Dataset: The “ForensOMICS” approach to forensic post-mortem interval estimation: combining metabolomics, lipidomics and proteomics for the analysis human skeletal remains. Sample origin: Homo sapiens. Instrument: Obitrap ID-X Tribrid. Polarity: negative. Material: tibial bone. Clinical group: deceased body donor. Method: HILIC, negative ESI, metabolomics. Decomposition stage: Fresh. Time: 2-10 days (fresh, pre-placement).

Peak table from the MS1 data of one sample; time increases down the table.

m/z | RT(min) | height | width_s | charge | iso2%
543.898 | 2.44 | 3.7e4 | 6 | - | -
1197.649 | 2.44 | 2.9e4 | 5 | - | -
419.255 | 2.45 | 1.1e5 | 6 | 1 | -
506.324 | 2.45 | 7.6e4 | 6 | 1 | -
832.276 | 2.45 | 3.7e4 | 6 | 1 | -
493.067 | 2.46 | 1.4e5 | 9 | 1 | 26
770.306 | 2.46 | 1.2e5 | 7 | 1 | -
443.347 | 2.46 | 5.1e4 | 7 | 1 | -
556.316 | 2.47 | 6.3e4 | 6 | - | -
618.307 | 2.47 | 6.0e4 | 7 | 1 | -
1087.691 | 2.47 | 4.6e4 | 3 | 1 | -
417.336 | 2.47 | 3.7e4 | 5 | - | -
776.262 | 2.47 | 3.5e4 | 6 | - | -
708.275 | 2.47 | 3.3e4 | 6 | - | -
651.321 | 2.47 | 3.1e4 | 3 | - | -
707.545 | 2.48 | 1.3e5 | 6 | 1 | 20
607.471 | 2.48 | 8.2e4 | 4 | 1 | -
471.331 | 2.48 | 6.7e4 | 7 | 1 | -
361.273 | 2.48 | 6.4e4 | 11 | 1 | -
403.156 | 2.48 | 6.4e4 | 5 | 1 | -
838.293 | 2.48 | 5.7e4 | 7 | 1 | -
624.301 | 2.48 | 4.3e4 | 5 | - | -
520.264 | 2.48 | 3.9e4 | 7 | - | -
433.189 | 2.48 | 3.8e4 | 5 | - | -
916.631 | 2.48 | 3.5e4 | 4 | 1 | -
625.429 | 2.48 | 3.5e4 | 5 | - | -
867.617 | 2.48 | 3.0e4 | 14 | - | -
891.522 | 2.48 | 2.9e4 | 4 | - | -
602.368 | 2.49 | 1.1e5 | 6 | 1 | 19
439.305 | 2.49 | 6.4e4 | 5 | - | -
686.295 | 2.49 | 5.0e4 | 6 | - | -
906.279 | 2.49 | 3.8e4 | 7 | - | -
677.552 | 2.49 | 3.6e4 | 5 | - | -
439.206 | 2.49 | 3.2e4 | 5 | - | -
614.266 | 2.49 | 3.1e4 | 8 | - | -
764.288 | 2.50 | 3.9e4 | 6 | - | -
697.485 | 2.51 | 7.6e4 | 13 | 1 | -
809.575 | 2.51 | 4.8e4 | 8 | 1 | -
353.141 | 2.52 | 5.5e4 | 4 | - | -
409.255 | 2.52 | 3.3e4 | 6 | - | -
422.326 | 2.53 | 1.5e5 | 6 | 1 | -
485.346 | 2.53 | 9.8e4 | 6 | 1 | -
546.279 | 2.53 | 6.8e4 | 7 | 1 | -
701.162 | 2.53 | 6.7e4 | 5 | 1 | 35
651.445 | 2.53 | 6.1e4 | 6 | 1 | -
852.555 | 2.53 | 4.5e4 | 6 | 1 | -
773.376 | 2.53 | 3.0e4 | 4 | - | -
553.035 | 2.54 | 7.0e4 | 6 | 1 | 39
592.320 | 2.55 | 5.5e4 | 5 | - | -
661.520 | 2.55 | 4.1e4 | 5 | - | -
892.628 | 2.55 | 3.7e4 | 6 | - | -
674.607 | 2.55 | 3.7e4 | 2 | - | -
387.285 | 2.56 | 1.2e5 | 5 | 1 | -
851.585 | 2.56 | 4.2e4 | 14 | - | -
404.275 | 2.56 | 2.9e4 | 5 | - | -
511.362 | 2.57 | 1.3e5 | 7 | 1 | -
439.340 | 2.57 | 6.8e4 | 5 | 1 | -
763.574 | 2.57 | 6.8e4 | 12 | - | -
835.590 | 2.57 | 5.6e4 | 7 | - | -
433.362 | 2.57 | 5.2e4 | 5 | - | -
468.335 | 2.57 | 3.8e4 | 5 | - | -
547.340 | 2.57 | 3.6e4 | 5 | - | -
848.997 | 2.57 | 3.4e4 | 7 | - | -
683.420 | 2.58 | 6.5e4 | 12 | - | -
527.287 | 2.58 | 5.2e4 | 12 | - | -
613.150 | 2.58 | 4.8e4 | 5 | - | -
433.330 | 2.58 | 4.3e4 | 10 | - | -
545.163 | 2.58 | 4.2e4 | 4 | - | -
477.176 | 2.58 | 4.1e4 | 3 | - | -
677.460 | 2.58 | 4.1e4 | 10 | - | -
422.111 | 2.58 | 4.1e4 | 8 | - | -
409.189 | 2.58 | 3.5e4 | 3 | - | -
558.304 | 2.58 | 3.5e4 | 6 | - | -
377.300 | 2.58 | 3.4e4 | 35 | - | -
626.292 | 2.58 | 3.4e4 | 8 | - | -
381.335 | 2.58 | 3.3e4 | 6 | - | -
893.632 | 2.58 | 3.2e4 | 9 | 1 | -
735.502 | 2.58 | 3.2e4 | 14 | - | -
627.144 | 2.58 | 3.0e4 | 5 | - | -
683.544 | 2.59 | 8.0e4 | 5 | 1 | -
570.337 | 2.59 | 6.7e4 | 11 | 1 | -
484.360 | 2.59 | 5.9e4 | 5 | 1 | -
530.349 | 2.59 | 5.4e4 | 6 | 1 | -
748.646 | 2.59 | 4.7e4 | 5 | 1 | -
761.147 | 2.59 | 4.6e4 | 5 | 1 | 75
1115.034 | 2.59 | 4.4e4 | 4 | - | -
488.322 | 2.59 | 4.2e4 | 7 | - | -
884.840 | 2.59 | 4.0e4 | 4 | 1 | -
622.332 | 2.59 | 3.4e4 | 5 | - | -
581.453 | 2.59 | 3.4e4 | 4 | - | -
588.263 | 2.59 | 3.3e4 | 5 | - | -
681.138 | 2.59 | 3.2e4 | 4 | - | -
781.544 | 2.59 | 3.1e4 | 9 | - | -
741.476 | 2.59 | 3.0e4 | 10 | - | -
408.341 | 2.59 | 2.9e4 | 7 | - | -
550.349 | 2.60 | 1.4e5 | 6 | 1 | 43
406.344 | 2.60 | 9.8e4 | 6 | - | -
355.284 | 2.60 | 9.2e4 | 5 | 1 | -
742.473 | 2.60 | 7.1e4 | 6 | 1 | -
715.453 | 2.60 | 6.4e4 | 7 | 1 | -
368.279 | 2.60 | 6.3e4 | 4 | - | -
494.150 | 2.60 | 5.5e4 | 17 | 1 | -
578.379 | 2.60 | 5.3e4 | 4 | - | -
521.081 | 2.60 | 4.9e4 | 7 | - | -
697.408 | 2.60 | 3.7e4 | 18 | - | -
586.358 | 2.60 | 3.3e4 | 7 | - | -
522.081 | 2.60 | 3.2e4 | 7 | - | -
612.389 | 2.60 | 3.1e4 | 12 | - | -
644.381 | 2.60 | 3.1e4 | 14 | - | -
407.315 | 2.60 | 3.0e4 | 10 | - | -
504.269 | 2.61 | 8.5e4 | 5 | 1 | -
372.274 | 2.61 | 7.2e4 | 5 | 1 | -
580.360 | 2.61 | 5.0e4 | 8 | 1 | -
594.336 | 2.62 | 1.2e5 | 5 | 1 | -
627.445 | 2.62 | 4.8e4 | 4 | 1 | -
572.256 | 2.62 | 4.3e4 | 5 | - | -
795.614 | 2.62 | 3.6e4 | 4 | - | -
419.351 | 2.62 | 3.4e4 | 7 | - | -
351.185 | 2.62 | 3.4e4 | 5 | - | -
416.300 | 2.62 | 3.2e4 | 6 | - | -
531.328 | 2.62 | 3.1e4 | 6 | - | -
839.458 | 2.62 | 3.0e4 | 10 | - | -
549.047 | 2.62 | 2.9e4 | 11 | - | -
353.182 | 2.63 | 1.1e5 | 5 | 1 | 13
662.324 | 2.63 | 5.5e4 | 7 | 1 | -
571.109 | 2.63 | 5.3e4 | 5 | 1 | 68
352.188 | 2.63 | 3.6e4 | 5 | - | -
730.312 | 2.63 | 3.6e4 | 4 | - | -
600.384 | 2.64 | 1.2e5 | 7 | 1 | -
386.289 | 2.64 | 6.5e4 | 7 | - | -
466.292 | 2.64 | 3.3e4 | 4 | - | -
653.461 | 2.66 | 5.9e4 | 5 | 1 | -
471.331 | 2.66 | 4.9e4 | 7 | - | -
510.879 | 2.66 | 2.9e4 | 21 | - | -
620.352 | 2.67 | 1.4e5 | 7 | 1 | 10
688.339 | 2.67 | 7.7e4 | 6 | - | -
756.326 | 2.67 | 3.6e4 | 7 | - | -
530.284 | 2.67 | 3.3e4 | 6 | - | -
512.334 | 2.67 | 3.0e4 | 7 | - | -
508.874 | 2.67 | 3.0e4 | 15 | - | -
438.297 | 2.68 | 8.8e4 | 5 | 1 | -
538.349 | 2.69 | 3.7e4 | 11 | - | -
832.944 | 2.69 | 3.1e4 | 8 | - | -
824.313 | 2.69 | 2.9e4 | 6 | - | -
641.461 | 2.70 | 1.3e5 | 6 | 1 | 10
732.155 | 2.70 | 7.0e4 | 5 | 1 | -
650.865 | 2.70 | 3.2e4 | 10 | - | -
807.152 | 2.71 | 1.0e5 | 8 | 1 | 59
731.154 | 2.71 | 8.1e4 | 6 | - | -
625.430 | 2.71 | 5.3e4 | 6 | - | -
571.343 | 2.71 | 3.8e4 | 15 | - | -
878.949 | 2.71 | 3.3e4 | 8 | - | -
667.476 | 2.72 | 1.2e5 | 7 | 1 | -
559.344 | 2.72 | 9.3e4 | 12 | - | -
464.312 | 2.72 | 5.1e4 | 8 | 1 | -
576.861 | 2.72 | 3.0e4 | 9 | - | -
389.245 | 2.73 | 4.0e4 | 7 | 1 | -
772.374 | 2.75 | 4.5e4 | 9 | - | -
531.371 | 2.75 | 3.9e4 | 39 | - | -
730.327 | 2.75 | 3.0e4 | 8 | 1 | -
656.823 | 2.75 | 3.0e4 | 10 | - | -
412.121 | 2.76 | 5.5e4 | 9 | - | -
399.273 | 2.76 | 4.8e4 | 6 | - | -
830.281 | 2.78 | 3.2e4 | 6 | - | -
835.295 | 2.78 | 2.9e4 | 4 | - | -
721.324 | 2.78 | 2.9e4 | 4 | - | -
403.322 | 2.79 | 1.2e5 | 4 | 1 | -
521.081 | 2.79 | 7.6e4 | 5 | 1 | 36
988.985 | 2.79 | 6.3e4 | 4 | - | -
694.305 | 2.79 | 6.2e4 | 5 | - | -
626.318 | 2.79 | 6.0e4 | 6 | 1 | 51
762.293 | 2.79 | 4.9e4 | 6 | - | -
473.304 | 2.79 | 4.7e4 | 9 | 1 | -
1067.012 | 2.79 | 4.5e4 | 8 | - | -
902.278 | 2.79 | 3.8e4 | 6 | - | -
366.086 | 2.79 | 3.7e4 | 18 | - | -
653.337 | 2.79 | 3.3e4 | 4 | - | -
698.317 | 2.80 | 1.1e5 | 5 | 1 | -
558.331 | 2.80 | 1.1e5 | 6 | - | -
993.591 | 2.80 | 8.0e4 | 5 | 1 | -
875.527 | 2.80 | 5.6e4 | 5 | 1 | -
797.576 | 2.80 | 4.8e4 | 9 | - | -
777.622 | 2.80 | 3.4e4 | 4 | 1 | -
395.242 | 2.80 | 3.1e4 | 5 | - | -
982.240 | 2.80 | 3.0e4 | 7 | - | -
467.336 | 2.80 | 2.9e4 | 8 | - | -
600.374 | 2.81 | 1.0e5 | 11 | - | -
688.311 | 2.81 | 9.7e4 | 5 | 1 | -
693.492 | 2.81 | 8.9e4 | 9 | 1 | -
766.304 | 2.81 | 8.1e4 | 6 | 1 | -
908.295 | 2.81 | 8.0e4 | 7 | 1 | -
1111.002 | 2.81 | 8.0e4 | 5 | 1 | -
567.388 | 2.81 | 7.3e4 | 5 | - | -
475.341 | 2.81 | 7.2e4 | 8 | 1 | -
663.536 | 2.81 | 6.4e4 | 6 | 1 | -
834.291 | 2.81 | 6.0e4 | 8 | - | -
708.472 | 2.81 | 5.7e4 | 9 | - | -
572.342 | 2.81 | 4.9e4 | 10 | - | -
583.213 | 2.81 | 4.6e4 | 13 | - | -
821.575 | 2.81 | 4.5e4 | 10 | - | -
